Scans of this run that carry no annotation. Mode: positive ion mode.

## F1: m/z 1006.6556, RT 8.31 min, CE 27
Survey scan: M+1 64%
Ion m/z   Rel. Int.
-------------------
167.885   78
205.121   105
205.845   83
219.173   143
259.168   116
312.369   89
321.131   504
377.194   537
406.438   100
415.173   753
469.184   366
471.233   220
487.194   777
519.265   90
525.246   279
527.298   381
543.257   291
563.224   202
581.310   251
599.318   337
619.286   160
635.245   999
653.256   489
675.353   115
691.305   435
711.445   116
731.412   136
747.369   268

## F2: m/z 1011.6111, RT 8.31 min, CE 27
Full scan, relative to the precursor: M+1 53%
Ion m/z   Rel. Int.
-------------------
96.889    31
134.939   37
145.181   32
167.219   43
401.821   33
409.395   48
749.500   49
1011.610  999

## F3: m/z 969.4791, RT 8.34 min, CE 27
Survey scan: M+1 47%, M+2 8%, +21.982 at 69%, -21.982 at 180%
Ion m/z   Rel. Int.
-------------------
119.033   71
134.023   78
143.156   78
153.991   70
198.973   170
223.969   81
278.939   654
289.956   75
296.950   339
337.271   999
400.014   79
438.357   69
461.202   286
615.202   399
633.214   757
723.706   82
969.485   152

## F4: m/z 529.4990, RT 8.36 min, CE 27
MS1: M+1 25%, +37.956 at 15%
Ion m/z   Rel. Int.
-------------------
200.199   12
214.763   6
244.225   9
245.229   13
255.230   37
256.233   27
256.261   8
272.257   48
273.260   48
283.261   39
284.264   43
300.288   26
301.291   38
311.292   7
312.297   8
345.254   6
467.461   18
529.499   999

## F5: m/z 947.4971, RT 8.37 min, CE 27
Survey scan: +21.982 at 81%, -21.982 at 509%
Ion m/z   Rel. Int.
-------------------
124.928   27
128.844   26
166.905   28
167.201   24
176.991   25
232.906   52
240.303   25
254.254   25
256.957   125
257.323   28
274.967   999
300.892   27
308.931   23
337.272   962
349.003   36
593.223   48
611.231   423
842.254   34

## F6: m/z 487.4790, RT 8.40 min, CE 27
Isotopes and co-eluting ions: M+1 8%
Ion m/z   Rel. Int.
-------------------
207.100   8
255.230   32
256.234   94
256.261   59
257.236   99
257.265   126
258.240   47
258.268   111
259.271   43
487.479   999

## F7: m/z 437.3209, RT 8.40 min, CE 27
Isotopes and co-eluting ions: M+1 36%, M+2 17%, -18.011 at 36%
Ion m/z   Rel. Int.
-------------------
124.092   23
129.033   16
188.781   19
207.100   60
258.087   19
377.386   31
406.329   20
406.364   18
406.397   25
437.321   999

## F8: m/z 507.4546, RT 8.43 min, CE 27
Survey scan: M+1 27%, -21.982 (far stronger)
Ion m/z   Rel. Int.
-------------------
97.101    13
111.116   11
207.100   461
208.103   266
221.116   14
228.231   47
229.235   46
256.262   245
257.265   277
276.756   11
312.329   13
360.166   14
361.840   11
470.169   11
472.382   16
507.454   999

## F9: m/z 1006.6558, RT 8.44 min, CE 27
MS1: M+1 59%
Ion m/z   Rel. Int.
-------------------
148.821   98
148.831   179
148.842   342
148.854   206
148.865   125
163.111   114
172.928   100
219.173   115
259.168   569
321.131   555
330.142   102
377.193   769
415.172   900
454.400   101
469.185   334
471.236   513
483.189   115
487.192   591
525.245   320
527.298   254
536.102   113
543.256   576
563.224   201
581.307   294
595.641   112
599.319   468
635.245   999
653.254   488
687.764   120
691.308   303
709.314   122
711.442   137
731.411   160
747.370   115

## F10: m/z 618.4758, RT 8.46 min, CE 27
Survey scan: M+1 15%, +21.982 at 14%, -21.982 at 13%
Ion m/z   Rel. Int.
-------------------
133.100   11
134.104   6
317.206   6
318.210   7
335.217   44
336.220   45
337.233   48
338.237   46
339.248   13
340.252   15
600.466   10
618.474   999

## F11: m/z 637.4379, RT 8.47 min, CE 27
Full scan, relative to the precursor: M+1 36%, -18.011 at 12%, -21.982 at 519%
Ion m/z   Rel. Int.
-------------------
130.049   19
217.080   269
243.095   11
257.111   216
325.209   173
335.217   22
339.189   68
343.220   23
355.183   69
357.199   999
619.428   13
637.437   728

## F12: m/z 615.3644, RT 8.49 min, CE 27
Ion m/z   Rel. Int.
-------------------
91.054    32
133.100   526
147.080   87
149.095   17
195.098   216
235.129   100
303.228   37
317.207   45
321.238   32
333.202   81
335.217   999
597.445   72
615.362   15

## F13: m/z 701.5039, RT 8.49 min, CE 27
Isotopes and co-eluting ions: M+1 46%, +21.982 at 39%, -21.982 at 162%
Ion m/z   Rel. Int.
-------------------
77.944    34
77.946    12
152.031   5
169.057   10
184.072   154
185.076   21
298.213   6
406.655   5
406.709   6
419.248   9
427.254   5
428.237   8
445.264   81
554.452   24
555.436   26
573.444   10
656.486   6
683.496   13
684.477   43
701.503   999

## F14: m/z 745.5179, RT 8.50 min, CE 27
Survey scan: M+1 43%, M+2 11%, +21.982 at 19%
Ion m/z   Rel. Int.
-------------------
184.072   67
201.036   7
203.051   26
321.238   8
465.279   88
467.294   7
745.518   999

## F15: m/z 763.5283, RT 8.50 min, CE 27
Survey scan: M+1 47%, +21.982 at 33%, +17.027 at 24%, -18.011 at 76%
Ion m/z   Rel. Int.
-------------------
84.835    29
84.838    15
173.499   15
184.072   15
337.232   11
763.528   999

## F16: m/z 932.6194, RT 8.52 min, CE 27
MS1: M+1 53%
Ion m/z   Rel. Int.
-------------------
203.105   40
259.167   999
637.406   10
897.580   15

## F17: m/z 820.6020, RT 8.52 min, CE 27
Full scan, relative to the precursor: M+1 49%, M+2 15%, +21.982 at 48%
Ion m/z   Rel. Int.
-------------------
86.096    55
124.999   17
146.981   15
184.072   999
185.076   13
637.476   369
761.468   66
820.601   31

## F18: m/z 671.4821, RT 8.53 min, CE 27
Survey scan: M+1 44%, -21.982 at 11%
Ion m/z   Rel. Int.
-------------------
184.072   101
319.223   25
333.202   14
335.217   128
337.271   15
338.274   17
339.277   16
340.280   9
357.200   5
375.248   27
391.243   50
531.363   30
571.395   6
618.505   12
671.481   999

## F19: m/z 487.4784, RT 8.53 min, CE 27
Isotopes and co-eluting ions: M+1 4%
Ion m/z   Rel. Int.
-------------------
207.100   9
221.079   8
228.231   40
229.234   76
230.237   59
231.240   18
255.230   15
256.234   35
256.262   27
257.237   45
257.265   54
258.239   22
258.268   54
259.271   21
283.261   13
284.265   43
285.268   66
286.270   38
487.479   999

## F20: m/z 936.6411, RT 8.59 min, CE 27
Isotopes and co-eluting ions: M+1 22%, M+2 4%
Ion m/z   Rel. Int.
-------------------
219.173   98
220.176   62
415.172   752
416.176   999
417.178   473
471.235   497
472.238   831
473.241   463
527.297   435
528.300   971
529.303   705
563.224   172
564.227   449
565.230   366
581.235   113
582.238   330
583.241   279
583.356   51
584.363   130
585.365   138
619.286   86
620.290   296
621.293   309
637.297   34
638.300   117
639.303   136
640.425   88
641.428   125
675.349   59
676.352   258
677.355   363
695.365   45
732.414   211
733.417   395
789.480   66
845.541   34

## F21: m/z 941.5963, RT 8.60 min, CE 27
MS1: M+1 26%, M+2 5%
Ion m/z   Rel. Int.
-------------------
335.256   6
337.272   11
338.274   7
663.411   8
941.596   999

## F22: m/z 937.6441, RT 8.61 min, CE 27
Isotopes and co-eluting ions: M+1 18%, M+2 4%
Ion m/z   Rel. Int.
-------------------
219.173   94
220.176   76
415.173   525
416.176   871
417.178   822
418.181   322
471.235   304
472.238   739
473.241   769
474.243   344
527.297   259
528.300   677
529.303   999
530.306   551
564.227   268
565.230   481
566.233   290
582.238   198
583.241   376
584.244   246
584.363   79
585.365   140
586.369   113
620.290   184
621.293   319
622.295   248
639.303   137
640.308   95
641.428   98
642.432   114
676.352   118
677.355   312
678.358   323
733.418   251
734.420   382
790.481   73

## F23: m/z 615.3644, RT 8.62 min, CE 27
Ion m/z   Rel. Int.
-------------------
89.059    14
91.054    36
133.100   536
147.080   94
149.095   16
153.090   19
195.098   74
235.129   234
245.149   13
303.227   64
317.207   127
321.238   155
333.201   177
335.217   999
337.233   14
597.445   68

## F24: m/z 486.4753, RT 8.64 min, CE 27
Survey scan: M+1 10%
Ion m/z   Rel. Int.
-------------------
200.200   11
201.203   16
228.231   56
229.234   89
230.237   40
255.230   18
256.234   45
256.262   29
257.237   25
257.265   53
258.268   32
283.261   26
284.265   71
285.268   56
312.296   13
313.299   12
486.476   999

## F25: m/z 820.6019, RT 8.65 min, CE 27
Ion m/z   Rel. Int.
-------------------
86.096    82
104.106   10
124.999   16
146.981   22
184.072   999
185.076   15
637.476   816
752.520   40
761.467   154
820.614   40

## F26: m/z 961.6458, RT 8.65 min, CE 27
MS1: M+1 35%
Ion m/z   Rel. Int.
-------------------
87.921    697
100.979   606
308.259   735
347.173   786
406.364   881
406.428   999
406.455   925
538.460   690
728.369   719
862.068   858

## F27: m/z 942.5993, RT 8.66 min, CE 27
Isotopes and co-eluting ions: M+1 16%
Ion m/z   Rel. Int.
-------------------
81.069    14
95.085    17
109.100   15
121.100   12
263.235   18
335.256   15
337.271   999
942.599   339

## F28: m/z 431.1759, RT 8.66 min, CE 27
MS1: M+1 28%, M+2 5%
Ion m/z   Rel. Int.
-------------------
431.107   6
431.122   6
431.177   999
431.246   7

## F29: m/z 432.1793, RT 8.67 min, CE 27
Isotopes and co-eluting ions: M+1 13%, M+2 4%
Ion m/z   Rel. Int.
-------------------
432.110   8
432.124   5
432.179   999
432.235   5
432.249   7

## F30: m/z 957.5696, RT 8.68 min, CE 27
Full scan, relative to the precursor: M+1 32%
Ion m/z   Rel. Int.
-------------------
116.902   31
144.993   29
400.715   28
425.810   39
475.295   28
638.481   64
650.706   35
957.567   999

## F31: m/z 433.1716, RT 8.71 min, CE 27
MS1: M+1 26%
Ion m/z   Rel. Int.
-------------------
433.106   6
433.177   999
433.247   5

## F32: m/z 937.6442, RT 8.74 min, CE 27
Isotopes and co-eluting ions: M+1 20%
Ion m/z   Rel. Int.
-------------------
219.174   116
406.310   78
415.172   488
416.176   845
417.179   726
418.182   292
471.235   343
472.239   619
473.241   731
474.243   298
527.298   187
528.300   694
529.303   999
530.306   509
563.225   104
564.226   324
565.230   437
566.232   333
582.240   153
583.240   370
584.241   253
585.367   105
586.371   125
620.291   141
621.291   366
622.298   194
639.304   102
641.429   110
676.354   96
677.357   336
678.356   322
696.368   77
732.417   79
733.421   200
734.419   300
790.485   94

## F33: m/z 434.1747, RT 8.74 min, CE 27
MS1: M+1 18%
Ion m/z   Rel. Int.
-------------------
434.176   999

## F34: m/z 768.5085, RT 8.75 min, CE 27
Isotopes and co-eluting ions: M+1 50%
Ion m/z   Rel. Int.
-------------------
89.059    12
133.085   16
184.072   20
431.176   999

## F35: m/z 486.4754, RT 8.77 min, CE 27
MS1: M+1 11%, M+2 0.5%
Ion m/z   Rel. Int.
-------------------
200.200   75
201.203   77
202.206   26
206.189   10
228.231   26
229.234   36
230.237   16
255.230   13
256.234   31
256.261   17
257.237   18
257.265   33
258.268   20
283.261   13
284.265   32
285.268   25
311.292   20
312.296   61
313.299   67
486.476   999

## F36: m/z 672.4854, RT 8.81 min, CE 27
Ion m/z   Rel. Int.
-------------------
89.059    32
133.085   30
177.111   9
184.072   21
216.853   5
239.031   5
329.238   6
334.205   7
335.217   86
336.220   68
337.272   7
338.274   6
354.065   6
391.242   27
392.246   35
459.277   9
518.485   5
620.142   5
672.485   999

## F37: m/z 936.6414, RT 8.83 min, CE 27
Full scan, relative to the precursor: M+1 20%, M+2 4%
Ion m/z   Rel. Int.
-------------------
219.173   96
407.264   79
407.297   71
415.172   829
416.175   999
416.206   75
417.178   554
471.235   538
472.238   899
473.241   598
527.296   463
528.300   903
528.343   96
529.303   758
563.223   223
564.228   446
565.230   405
581.235   162
582.238   313
583.240   281
584.363   131
585.367   156
600.806   68
619.286   79
620.290   308
621.291   294
638.301   143
640.424   72
641.430   133
675.346   82
676.352   210
677.353   327
694.362   72
732.419   237
733.418   440
800.479   97

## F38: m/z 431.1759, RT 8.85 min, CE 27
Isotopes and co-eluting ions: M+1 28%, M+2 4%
Ion m/z   Rel. Int.
-------------------
431.106   6
431.176   999
431.245   6

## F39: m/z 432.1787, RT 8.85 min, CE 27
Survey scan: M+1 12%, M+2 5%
Ion m/z   Rel. Int.
-------------------
432.110   7
432.123   5
432.179   999
432.234   6
432.248   7

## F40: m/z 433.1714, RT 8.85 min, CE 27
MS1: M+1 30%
Ion m/z   Rel. Int.
-------------------
167.069   7
433.177   999

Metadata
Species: Helicoverpa armigera
Acquired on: Thermo Fusion Tribrid Orbitrap
Sample: treatment: artificial diet with rCanPI-7 protease inhibitor; time: early response (0.5-6 h); material: whole larvae; method: positive mode; medium: artificial diet; sample source: Early
Title: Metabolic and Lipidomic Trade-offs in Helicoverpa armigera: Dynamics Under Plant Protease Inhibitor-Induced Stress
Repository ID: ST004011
